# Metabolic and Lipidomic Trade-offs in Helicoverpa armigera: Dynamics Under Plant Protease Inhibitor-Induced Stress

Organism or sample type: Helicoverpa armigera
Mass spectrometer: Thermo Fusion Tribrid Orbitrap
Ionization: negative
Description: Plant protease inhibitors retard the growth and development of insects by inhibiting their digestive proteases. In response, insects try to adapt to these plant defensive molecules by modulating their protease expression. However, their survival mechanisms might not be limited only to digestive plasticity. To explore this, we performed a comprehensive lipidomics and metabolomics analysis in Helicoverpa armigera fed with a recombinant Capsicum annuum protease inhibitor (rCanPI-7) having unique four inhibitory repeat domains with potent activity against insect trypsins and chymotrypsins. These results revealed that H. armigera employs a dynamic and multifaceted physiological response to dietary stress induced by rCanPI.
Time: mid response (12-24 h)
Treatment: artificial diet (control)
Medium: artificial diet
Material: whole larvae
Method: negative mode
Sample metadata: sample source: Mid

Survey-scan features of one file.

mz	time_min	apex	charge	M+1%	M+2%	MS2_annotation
449.2140	1.45	2.1e5	1	20	-
341.2448	1.50	1.5e5	1	19	-	C18H33N2O4-
391.2625	1.50	1.4e5	1	23	-
569.2743	1.50	1.1e5	1	31	6	LPI 16:1, C25H47O12P [M-H]-
494.2531	1.53	2.2e5	1	24	4	C22H41NO9P-
536.3002	1.53	2.0e5	1	26	4	LPC 16:2, C24H46NO7P [M+HCOO]-
415.2707	1.53	1.6e5	1	23	-
293.2126	1.56	4.8e5	1	20	-	C18H29O3-
275.1690	1.56	1.3e5	1	15	-	C14H27O3S-
317.2122	1.56	1.1e5	1	22	-
425.3027	1.59	1.2e6	1	25	4	C23H41N2O5-
663.2775	1.59	3.1e5	1	30	7
309.1749	1.59	1.3e5	1	18	-
731.2652	1.59	1.0e5	1	30	-
595.2905	1.62	9.9e6	1	29	6
379.2606	1.62	1.6e5	1	20	-
586.3166	1.68	2.7e5	1	35	10	LPC 20:5, C28H48NO7P [M+HCOO]-
788.5103	1.68	1.0e5	1	45	-
562.3167	1.71	8.6e6	1	30	6
311.1693	1.71	2.3e6	1	18	4	C17H27O3S-
498.2637	1.71	4.1e5	1	27	5	LPE 20:5, C25H42NO7P [M-H]-
630.3039	1.71	2.6e5	1	28	-	C28H50NNaO11P-
991.5821	1.71	2.5e5	1	59	19
1037.5876	1.71	1.2e5	1	55	-
474.2643	1.74	2.3e7	1	26	16
949.5349	1.74	3.0e5	1	47	15
995.5406	1.74	2.3e5	1	54	18
1070.5617	1.74	1.0e5	1	64	31
520.2694	1.77	1.1e7	1	26	5	C24H43NO9P-
295.2284	1.77	4.6e6	1	20	2	C18H31O3-
790.5264	1.77	3.8e5	1	43	9
474.2491	1.77	2.6e5	1	17	-
315.2545	1.80	5.1e6	1	20	1
542.2512	1.80	7.5e5	1	28	4
512.3006	1.80	5.6e5	1	23	4
351.2315	1.80	1.6e5	1	19	38
631.5174	1.80	1.1e5	1	44	-
405.2767	1.83	2.3e6	1	24	3
534.2850	1.83	1.2e5	1	24	-	C23H46NNaO9P-
507.2738	1.86	1.6e6	1	27	4
485.0694	1.86	2.6e5	1	16	8
550.3164	1.86	1.3e5	1	29	-	LPC 17:2, C25H48NO7P [M+HCOO]-
355.2608	1.89	3.5e6	1	21	2	C19H35N2O4-
610.2385	1.92	2.2e5	1	32	5
504.2743	1.92	1.3e5	1	28	-	C24H43NO8P-
423.2484	1.92	9.9e4	-	-	-
367.2606	1.95	5.1e5	1	23	2
518.2903	1.95	2.0e5	1	27	-	C25H45NO8P-
538.3158	2.01	1.3e6	1	28	5
450.2631	2.01	4.8e5	1	22	-
293.1799	2.01	2.2e5	1	16	3	Myristyl sulfate, C14H30O4S [M-H]-
363.2156	2.04	1.7e5	1	18	-	C19H32NaO5-
559.3132	2.04	1.7e5	1	31	8
571.2896	2.07	5.9e5	1	28	5	LPI 16:0, C25H49O12P [M-H]-
452.2788	2.10	9.3e5	1	23	3	C21H43NO7P-
293.2127	2.10	5.3e5	1	17	4
325.1846	2.13	2.1e6	1	20	4
381.2762	2.13	9.4e5	1	23	3	C21H37N2O4-
433.2365	2.13	3.1e5	1	22	-
496.2687	2.13	3.1e5	1	26	4	C22H43NO9P-
393.1721	2.13	1.1e5	-	-	-	C19H30NaO5S-
700.3071	2.21	1.5e5	1	35	-
632.3202	2.24	8.5e5	1	33	6	C28H52NNaO11P-
476.2569	2.24	3.1e5	1	26	-
447.2528	2.24	1.8e5	1	26	-
1151.6543	2.24	1.5e5	1	59	27
564.3342	2.27	8.7e7	1	30	6	C26H50NO7P [M+HCOO]-
504.3110	2.27	7.1e5	1	29	3	C25H47NO7P-
554.3048	2.27	2.9e5	1	27	39
565.3053	2.27	2.2e5	1	13	-
526.3164	2.27	2.1e5	1	25	7
1063.6026	2.27	1.7e5	1	53	23
476.2810	2.30	6.6e7	1	25	4	C23H44NO7P [M-H]-
995.6143	2.30	4.6e6	1	55	18
1083.6664	2.30	3.6e6	1	57	21
597.3067	2.30	1.3e6	1	29	7	LPI 18:1, C27H51O12P [M-H]-
564.3235	2.30	1.3e6	-	-	-
564.3143	2.30	8.3e5	1	27	3
564.3087	2.30	7.0e5	1	32	4
564.3010	2.30	2.8e5	1	34	10
279.2337	2.30	1.4e5	1	18	-
477.2596	2.30	1.3e5	-	-	-
588.3078	2.30	1.3e5	1	27	-
953.5675	2.33	1.4e6	1	50	15
479.2963	2.36	1.4e5	1	20	-
522.2855	2.39	2.0e6	1	26	4	C24H45NO9P-
476.3042	2.39	2.3e5	1	13	-
369.2770	2.39	2.3e5	1	24	3	C20H37N2O4-
564.3644	2.42	1.6e5	-	-	-
407.3060	2.42	1.1e5	1	36	-
884.5812	2.45	1.8e6	1	52	15
297.2444	2.45	6.9e5	1	18	2	C18H33O3-
407.3092	2.45	1.4e5	1	13	-
407.2933	2.48	2.2e7	1	25	4	C23H40N2O4 [M-H]-
485.2834	2.48	9.8e6	1	32	5
893.5854	2.48	1.4e6	1	56	18
815.5941	2.48	1.1e6	1	49	14
926.6283	2.48	7.8e5	1	53	18
443.2697	2.48	2.1e5	1	24	30
470.2903	2.48	1.3e5	1	25	-
519.3205	2.48	1.1e5	1	34	-
509.2896	2.66	3.1e5	1	27	4
544.2674	2.69	5.9e5	1	25	4
612.2544	2.77	2.0e5	1	27	7
581.3157	2.77	1.4e5	1	36	6
395.2921	2.77	9.9e4	1	22	8	C22H39N2O4-
339.2004	2.80	4.9e5	1	22	4
561.3299	2.80	3.5e5	1	29	5
700.3073	2.80	1.8e5	1	34	7
475.2829	2.80	1.4e5	-	-	-
366.2653	2.86	2.0e5	1	21	-
372.2758	2.89	1.4e5	1	21	-
540.3318	2.98	1.2e7	1	28	5
1035.6643	2.98	1.2e5	1	59	17
608.3187	3.01	6.3e5	1	30	6
676.3064	3.01	2.7e5	1	32	8
540.3132	3.01	1.1e5	1	25	-
744.2941	3.04	1.3e5	1	34	11
435.2520	3.12	1.3e5	1	25	-	C21H40O7P-
383.2920	3.15	5.2e6	1	23	3	C21H39N2O4-
451.2794	3.15	3.4e5	-	-	-
519.2669	3.15	1.6e5	-	-	-
347.1719	3.18	1.2e5	1	14	-
566.3492	3.28	3.1e7	1	30	6	C26H52NO7P [M+HCOO]-
634.3351	3.28	9.6e5	1	32	6	C28H54NNaO11P-
452.2794	3.28	9.5e5	1	23	3	LPE 16:0, C21H44NO7P [M-H]-
556.3197	3.28	1.7e5	1	27	32	C26H52ClNO7P-
1061.6817	3.28	1.4e5	1	62	17
1155.6847	3.28	1.4e5	1	62	22
904.6420	3.28	1.0e5	1	53	17
1087.6971	3.31	6.7e5	1	63	21
566.3292	3.31	2.5e5	1	29	-
506.3262	3.31	2.0e5	1	26	6
999.6448	3.34	7.4e5	1	54	17
478.3162	3.34	1.1e5	1	11	-
973.6297	3.34	1.1e5	1	58	18
478.2958	3.37	2.1e7	1	25	4
957.5979	3.37	2.0e5	1	50	17
1067.6325	3.37	1.6e5	1	51	19
478.2755	3.40	1.4e5	1	20	-
478.2879	3.43	3.3e5	-	-	-
546.2824	3.46	5.8e5	1	27	5
299.2596	3.49	1.0e5	-	-	-
325.2753	3.52	1.3e5	1	19	-	C20H37O3-
470.3498	3.52	1.3e5	1	29	-
888.6102	3.52	1.1e5	1	48	-
409.3077	3.55	6.3e6	1	25	3	C23H41N2O4-
477.2972	3.55	2.5e5	-	-	-
930.6570	3.55	1.0e5	1	53	13
702.3225	3.75	2.7e5	1	33	-	C36H45FN9OS2-
592.3626	3.75	2.2e5	1	33	6	LPC 20:2, C28H54NO7P [M+HCOO]-
770.3098	3.75	1.2e5	1	33	11
614.2696	3.81	2.1e5	1	27	6
395.2440	3.81	1.3e5	1	24	-
368.2807	3.81	1.2e5	1	23	-	C21H38NO4-
682.2571	3.81	1.1e5	1	34	9
554.3467	3.87	3.7e5	1	28	5
269.2124	3.90	5.7e5	1	18	1	C16H29O3-
447.0921	3.93	2.1e5	1	13	10
495.2424	3.93	1.9e5	1	29	6
295.2279	3.96	4.1e5	1	19	2	C18H31O3-
563.3441	4.04	2.8e5	1	31	6
485.2827	4.34	1.5e6	1	34	5
389.2466	4.34	7.4e5	1	22	32
399.2753	4.37	7.9e5	1	25	3
377.1426	4.69	1.0e5	1	10	-
277.2173	4.72	1.1e5	1	21	-
611.2996	4.75	1.5e5	1	32	28
621.3285	4.78	7.2e5	1	36	9
653.4065	4.78	5.0e5	1	40	-
568.3626	4.84	1.1e6	1	31	6
636.3502	4.84	1.3e5	1	31	7
769.4153	4.90	3.1e5	1	44	13	C41H60F3O10-
701.4282	4.96	5.2e6	1	43	11	C40H61O10-
655.4224	4.96	2.1e6	1	42	10	C39H59O8-
271.2281	4.96	1.0e6	1	18	1	C16H31O3-
815.4053	4.96	4.4e5	1	58	20
795.2746	4.96	2.2e5	1	47	13
783.3349	4.96	1.5e5	1	47	8
691.3995	4.99	1.6e6	1	43	28
740.4391	4.99	1.1e5	1	48	11
718.4179	5.02	4.2e5	1	45	10
327.1271	5.02	4.1e5	1	9	3
681.2973	5.02	3.5e5	1	37	8
411.3231	5.02	1.4e5	1	22	-
339.2154	5.02	1.0e5	-	-	-	C17H32NaO5-
449.3124	5.05	2.4e5	1	26	3
554.3285	5.05	1.5e5	1	36	6
472.3648	5.05	1.2e5	1	24	-
439.2836	5.05	1.1e5	1	27	30
378.3016	5.08	2.5e5	1	24	-
497.2582	5.11	8.7e5	1	28	4	C26H41O7S-
568.3624	5.23	8.9e5	1	29	6
480.3098	5.23	6.8e5	1	26	4
623.3805	5.26	7.8e5	1	38	8
613.3517	5.26	1.3e5	1	42	32
297.2435	5.31	4.6e5	1	19	2	C18H33O3-
426.3015	5.31	1.1e5	1	30	-
585.3582	5.37	4.9e5	1	33	5
575.3294	5.37	2.7e5	1	29	35
